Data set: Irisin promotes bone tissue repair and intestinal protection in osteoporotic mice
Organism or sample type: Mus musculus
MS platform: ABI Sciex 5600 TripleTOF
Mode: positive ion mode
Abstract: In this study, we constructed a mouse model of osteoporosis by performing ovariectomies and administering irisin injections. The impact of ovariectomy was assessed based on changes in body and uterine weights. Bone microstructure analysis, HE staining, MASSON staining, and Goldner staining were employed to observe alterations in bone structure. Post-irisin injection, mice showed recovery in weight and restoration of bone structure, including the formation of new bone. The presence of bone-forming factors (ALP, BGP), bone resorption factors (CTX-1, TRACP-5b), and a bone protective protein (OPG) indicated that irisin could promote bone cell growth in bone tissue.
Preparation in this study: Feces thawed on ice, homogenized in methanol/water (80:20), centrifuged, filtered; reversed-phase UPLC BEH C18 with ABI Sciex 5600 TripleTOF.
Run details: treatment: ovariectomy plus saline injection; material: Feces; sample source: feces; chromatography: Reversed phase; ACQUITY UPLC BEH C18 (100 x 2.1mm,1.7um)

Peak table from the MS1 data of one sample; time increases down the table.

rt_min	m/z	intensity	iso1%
5.58	457.3038	1.1e6	-
5.58	277.1799	9.5e5	-
5.59	598.3372	8.2e6	38
5.59	647.5094	6.6e6	41
5.59	256.1457	5.0e6	28
5.59	408.3109	4.5e6	27
5.59	337.2526	4.0e6	24
5.59	798.5872	3.9e6	47
5.59	803.5427	3.2e6	61
5.59	410.2580	3.0e6	52
5.59	781.5609	2.8e6	65
5.59	265.1510	2.6e6	28
5.59	276.6592	2.6e6	25
5.59	429.2405	2.2e6	21
5.59	264.1320	2.1e6	34
5.59	255.1267	2.0e6	49
5.59	248.1569	1.8e6	34
5.59	486.2303	1.4e6	-
5.60	146.0600	3.8e6	-
5.60	247.1405	1.2e6	-
5.61	432.2382	8.8e6	27
5.61	457.3314	5.1e6	35
5.61	437.1935	4.5e6	29
5.61	460.2695	4.4e6	27
5.61	192.0655	2.5e6	-
5.61	514.3164	2.4e6	33
5.61	453.1672	2.2e6	-
5.61	135.0804	2.2e6	-
5.61	333.1698	1.4e6	-
5.61	197.0808	1.4e6	-
5.61	281.1383	1.1e6	-
5.62	249.1850	1.8e6	-
5.62	165.0911	1.5e6	-
5.62	347.2217	9.8e5	-
5.63	323.2217	6.9e6	18
5.63	329.2147	2.0e6	-
5.63	351.2533	1.6e6	-
5.64	337.2354	3.8e6	18
5.64	110.5219	1.2e6	-
5.66	162.0550	6.9e6	9
5.66	580.3270	2.7e6	37
5.66	426.2618	1.1e6	-
5.66	190.0499	1.1e6	-
5.67	411.2507	1.2e6	-
5.67	615.3647	9.0e5	-
5.68	406.2955	5.2e6	24
5.68	183.0806	3.8e6	-
5.68	255.1380	1.7e6	-
5.68	439.3569	1.3e6	32
5.68	234.6247	9.7e5	-
5.68	417.3112	9.1e5	-
5.70	82.5376	2.7e6	-
5.71	469.3315	5.8e6	33
5.71	227.1280	2.4e6	-
5.71	110.5219	1.6e6	-
5.71	97.5148	9.1e5	-
5.71	197.6168	8.9e5	-
5.72	217.1589	5.6e6	15
5.72	485.3264	3.7e6	31
5.72	451.3208	1.6e6	-
5.72	333.2058	1.2e6	-
5.74	94.0455	4.7e6	-
5.75	111.0393	5.0e6	-
5.75	149.0962	3.8e6	-
5.75	99.5126	1.4e6	-
5.76	423.3225	4.4e6	23
5.76	99.5315	2.9e6	-
5.76	445.3044	2.7e6	27
5.76	459.3105	9.3e5	-
5.77	113.9639	2.0e6	-
5.77	526.2472	1.4e6	33
5.77	385.3106	1.3e6	32
5.77	130.0500	1.2e6	-
5.78	89.5072	4.3e6	-
5.78	330.3369	2.8e6	22
5.78	405.3118	2.3e6	-
5.78	102.5358	1.6e6	-
5.78	97.9917	1.5e6	-
5.80	139.0179	1.4e6	-
5.82	109.0226	1.4e6	-
5.82	235.6325	8.9e5	-
5.83	111.0205	8.4e6	-
5.83	154.9902	4.9e6	-
5.84	81.5211	4.8e6	-
5.85	110.5219	1.6e6	-
5.85	468.3327	1.1e6	-
5.86	112.0182	3.4e6	-
5.86	122.5472	8.9e5	-
5.88	251.1644	2.6e6	18
5.89	195.1017	5.8e6	11
5.90	433.3316	1.8e6	28
5.90	167.0704	1.3e6	-
5.90	242.2843	1.2e6	-
5.90	110.5220	1.2e6	-
5.90	253.2162	9.7e5	-
5.94	125.9864	1.7e6	-
5.95	167.0129	3.2e6	-
5.95	466.3522	2.6e6	45
5.95	395.2941	1.7e6	29
5.95	87.2873	1.5e6	-
5.95	408.2572	1.2e6	32
5.95	141.9586	1.2e6	-
5.96	440.2770	2.7e6	24
5.96	87.3992	1.5e6	-
5.97	361.2371	2.2e6	-
5.98	455.3157	7.4e6	32
5.98	87.2874	5.2e6	-
5.98	473.3264	3.9e6	33
5.98	177.1637	3.0e6	12
5.98	489.2491	9.1e5	-
6.01	352.2479	1.3e6	-
6.03	105.0701	5.5e6	-
6.03	357.2985	2.9e6	33
6.03	93.0702	2.3e6	-
6.03	87.5107	1.8e6	-
6.03	245.6456	1.6e6	-
6.04	87.3991	7.2e6	-
6.04	488.2460	2.8e6	-
6.04	192.1383	2.8e6	-
6.04	432.7865	2.2e6	57
6.04	443.3156	1.2e6	-
6.04	393.2622	1.0e6	-
6.04	514.2494	1.0e6	-
6.05	353.2688	4.2e6	20
6.05	121.1012	3.4e6	-
6.05	531.2726	1.5e6	-
6.05	387.2898	8.8e5	-
6.06	224.1281	1.8e6	-
6.06	804.5649	1.4e6	-
6.08	514.3163	3.0e6	33
6.08	237.1849	2.5e6	-
6.08	365.1046	1.3e6	-
6.09	105.0701	9.4e6	10
6.09	81.0704	8.7e6	-
6.09	243.2108	8.6e6	22
6.09	118.0653	8.4e6	7
6.09	767.5812	8.0e6	58
6.09	321.2575	7.8e6	26
6.09	133.1011	5.8e6	12
6.09	95.0858	5.7e6	-
6.09	147.1167	5.6e6	11
6.09	175.1481	5.5e6	12
6.09	189.1637	5.4e6	15
6.09	608.4195	5.4e6	78
6.09	161.1323	5.3e6	15
6.09	93.0702	4.6e6	-
6.09	109.1013	4.3e6	-
6.09	87.5107	4.0e6	-
6.09	247.1692	3.9e6	14
6.09	410.3267	3.6e6	29
6.09	839.5105	3.6e6	56
6.09	207.1378	3.3e6	21
6.09	149.1324	3.2e6	18
6.09	261.1849	3.1e6	19
6.09	145.1011	3.0e6	-
6.09	122.0813	3.0e6	-
6.09	398.3043	2.6e6	32
6.09	159.1167	2.4e6	17
6.09	163.1480	2.3e6	-
6.09	79.0547	2.0e6	-
6.09	301.2162	1.9e6	30
6.09	431.2551	1.6e6	-
6.09	89.3189	1.5e6	-
6.09	823.5416	1.4e6	56
6.09	169.1223	1.3e6	-
6.09	115.0544	1.3e6	-
6.09	438.3570	1.2e6	-
6.09	217.1950	1.1e6	-
6.09	453.3338	1.1e6	-
6.09	211.1480	9.9e5	-
6.09	185.1324	9.2e5	-
6.09	129.0699	9.0e5	-
6.10	195.1379	9.3e6	13
6.10	119.0856	7.7e6	8
6.10	221.1536	6.2e6	14
6.10	135.1168	6.2e6	12
6.10	107.0857	6.2e6	11
6.10	604.3242	6.0e6	41
6.10	229.1951	5.9e6	18
6.10	203.1793	4.3e6	11
6.10	181.1222	3.4e6	-
6.10	201.1636	3.2e6	23
6.10	263.2004	3.0e6	16
6.10	249.1848	2.8e6	15
6.10	235.1691	2.7e6	-
6.10	131.0855	2.6e6	-
6.10	564.3318	2.3e6	34
6.10	167.1066	2.2e6	-
6.10	805.0685	1.8e6	85
6.10	117.0700	1.8e6	-
6.10	177.1273	1.7e6	-
6.10	599.3695	1.6e6	30
6.10	187.1480	1.5e6	-
6.10	209.1535	1.4e6	-
6.10	193.1222	1.3e6	-
6.10	157.1011	1.3e6	-
6.10	173.1325	1.2e6	-
6.10	490.2462	1.1e6	-
6.10	83.0862	1.1e6	-
6.10	143.0854	1.1e6	-
6.10	241.1948	1.0e6	-
6.10	257.2263	1.0e6	-
6.10	287.2003	8.9e5	-
6.11	192.0654	8.5e6	10
6.11	146.0599	7.3e6	10
6.11	620.2975	1.2e6	53
6.11	174.0549	9.6e5	-
6.12	413.2658	4.3e6	30
6.12	337.2522	2.1e6	22
6.12	429.2399	1.5e6	-
6.13	607.4124	1.5e6	51
6.14	299.2580	1.5e6	-
6.14	411.2647	1.1e6	-
6.16	412.2734	4.7e6	54
6.16	281.2473	9.6e5	-
6.16	249.1485	8.7e5	-
6.18	468.3686	2.3e6	-
6.18	843.6332	1.2e6	43
6.19	248.1484	1.1e6	-
6.20	140.0681	1.7e6	-
6.21	351.2533	4.7e6	20
6.21	313.2370	2.4e6	19
6.21	413.3045	1.6e6	27
6.21	391.2457	1.6e6	21
6.21	317.2109	1.4e6	27
6.23	257.6553	3.4e6	-
6.23	466.3522	1.3e6	-
6.25	415.3207	4.3e6	29
6.25	236.6402	2.0e6	32
6.25	469.3721	8.8e5	-
6.26	81.0705	6.7e6	-
6.26	397.3102	3.5e6	22
6.26	369.2637	1.2e6	-
6.27	308.2222	1.3e6	-
6.28	110.5219	1.1e6	-
6.30	200.2009	1.0e6	-
6.31	297.2424	2.0e6	17
6.34	99.0139	8.7e5	-
6.37	141.9587	8.9e5	-
6.38	167.0129	2.4e6	-
6.38	102.5358	2.2e6	-
6.38	97.9918	2.0e6	-
6.38	139.0179	1.7e6	-
6.38	469.2945	1.5e6	32
6.38	125.9864	1.4e6	-
6.38	269.2112	1.1e6	-
6.38	385.3102	9.6e5	-
6.38	91.0280	9.5e5	-
6.38	123.0405	9.0e5	-
6.39	410.2327	5.0e6	27
6.39	255.2319	3.9e6	16
6.39	237.2213	9.2e5	-
6.41	277.2164	5.4e6	20
6.41	82.5377	2.5e6	-
6.46	457.3675	1.6e6	31
6.46	439.3571	1.1e6	42
6.47	154.9903	4.6e6	-
6.47	303.2319	1.5e6	25
6.47	411.3624	1.1e6	32
6.50	89.0715	2.1e6	-
6.51	471.3107	2.1e6	30
6.51	97.5148	9.4e5	-
6.55	473.3267	5.8e6	30
6.56	329.2687	4.5e6	22
6.57	311.2582	3.1e6	22
6.57	429.3002	1.5e6	33
6.57	293.2475	1.0e6	21
6.58	371.2584	5.1e6	28
6.58	99.0141	9.2e5	-
6.59	520.3402	1.4e6	32
6.61	182.9854	3.7e6	-
6.61	200.1196	8.7e5	-
6.63	110.5219	1.6e6	-
6.64	109.0226	1.3e6	-
6.65	94.0455	4.2e6	-
6.69	270.3157	2.0e6	22
6.69	113.9639	1.9e6	-
6.70	439.3209	6.0e6	31
6.70	177.1639	2.3e6	-
6.70	431.3158	1.2e6	28
6.75	235.1694	3.4e6	17
6.76	353.2690	5.9e6	23
6.76	371.2795	1.8e6	20
6.76	393.2615	1.7e6	25
6.77	255.2320	5.6e6	16
6.77	237.2213	1.6e6	-
6.77	325.2198	1.1e6	-
6.78	271.2268	1.6e6	18
6.80	221.1902	2.1e6	-
6.80	309.6826	1.9e6	40
6.81	389.2689	2.2e6	24
6.81	110.5219	1.5e6	-
6.81	187.6038	1.1e6	-
6.82	353.1777	1.1e6	-
6.82	245.2265	1.1e6	-
6.82	453.7919	9.4e5	-
6.82	259.2059	9.4e5	-
6.82	97.1016	9.2e5	-
6.83	451.3145	1.7e6	57
6.83	199.1694	1.0e6	-
6.84	375.2532	2.7e6	24
6.84	151.0754	1.7e6	-
6.84	415.3211	1.5e6	31
6.84	433.3315	1.5e6	28
6.84	179.1431	1.3e6	-
6.84	210.1327	1.3e6	-
6.84	317.2089	1.2e6	-
6.84	431.7788	1.2e6	46
6.84	429.3012	1.2e6	41
6.85	840.5670	1.9e6	47
6.87	208.1171	8.8e5	-
6.88	796.5414	4.2e6	48
6.88	801.4968	1.2e6	55
6.89	757.4706	2.3e6	41
6.89	735.4889	2.0e6	35
6.89	369.2788	1.7e6	31
6.89	387.2894	1.3e6	27
6.90	752.5153	9.1e6	46
6.90	258.2430	1.7e6	-
6.90	773.4449	9.0e5	44
6.91	713.4444	3.8e6	40
6.91	691.4630	3.3e6	40
6.91	365.2085	1.4e6	42
6.91	729.4190	1.4e6	56
6.91	189.6194	9.8e5	-
6.91	78.7207	9.2e5	-
6.93	308.6748	9.8e5	46
6.94	263.2371	7.0e6	18
6.94	249.1850	3.3e6	20
6.95	669.4187	5.6e6	35
6.95	647.4365	4.6e6	42
6.95	685.3929	2.2e6	32
6.95	343.1956	1.5e6	36
6.96	625.3923	7.5e6	36
6.96	603.4106	7.5e6	34
6.96	641.3664	2.8e6	34
6.96	321.1822	1.7e6	41
6.96	648.4685	1.1e6	41
6.99	439.3209	5.4e6	-
6.99	597.3401	3.4e6	32
6.99	330.2639	2.0e6	-
6.99	299.1691	1.9e6	22
6.99	604.4417	1.5e6	37
6.99	193.1588	1.1e6	-
7.01	99.5315	3.2e6	-
7.01	553.3135	2.3e6	33
7.01	560.4161	1.9e6	36
7.02	277.1563	1.7e6	37
7.03	516.3899	2.2e6	31
7.03	509.2877	1.6e6	30
7.03	399.3262	1.6e6	25
7.03	110.5220	1.5e6	-
7.03	255.1430	1.3e6	39
7.03	233.1299	9.5e5	-
7.04	427.3056	8.2e6	29
7.04	383.2794	6.5e6	25
7.04	111.0394	6.4e6	-
7.04	405.2617	5.4e6	23
7.04	227.1279	2.3e6	15
7.04	356.2797	2.3e6	-
7.04	361.2352	1.2e6	20
7.04	271.1541	1.1e6	-
7.04	465.2613	9.4e5	-
7.05	400.3061	8.3e6	25
7.05	472.3636	2.3e6	35
7.05	428.3375	9.6e5	40
7.10	419.2431	5.8e6	23
7.10	110.5219	1.6e6	-
7.10	253.2163	1.2e6	-
7.10	441.2252	8.9e5	-
7.13	443.3525	1.0e6	-
7.14	425.3418	1.1e6	26
7.16	89.5072	4.5e6	-
7.19	81.5211	6.5e6	-
7.19	496.3403	1.5e6	26
7.19	413.2796	1.1e6	28
7.21	122.5473	1.1e6	-
7.24	459.3476	4.7e6	34
7.26	383.2044	1.7e6	22
7.27	361.2224	3.0e6	16
7.28	397.3105	1.6e6	25
7.30	327.2355	9.0e5	-
7.32	149.0235	7.3e6	8
7.32	279.1593	6.7e6	16
7.33	110.5220	1.8e6	-
7.33	205.0861	1.2e6	-
7.33	401.2689	9.5e5	30
7.37	188.6117	1.2e6	26
7.37	256.2638	9.4e5	-
7.38	209.1251	1.9e6	23
7.38	110.5220	1.5e6	-
7.38	338.2692	1.4e6	-
7.41	301.2528	2.9e6	23
7.47	359.2947	7.4e6	25
7.47	341.2841	9.3e5	-
7.48	177.1640	5.8e6	12
7.48	423.3261	4.5e6	30
7.48	247.1695	1.3e6	-
7.48	84.5092	9.0e5	-
7.53	293.2113	1.2e6	-
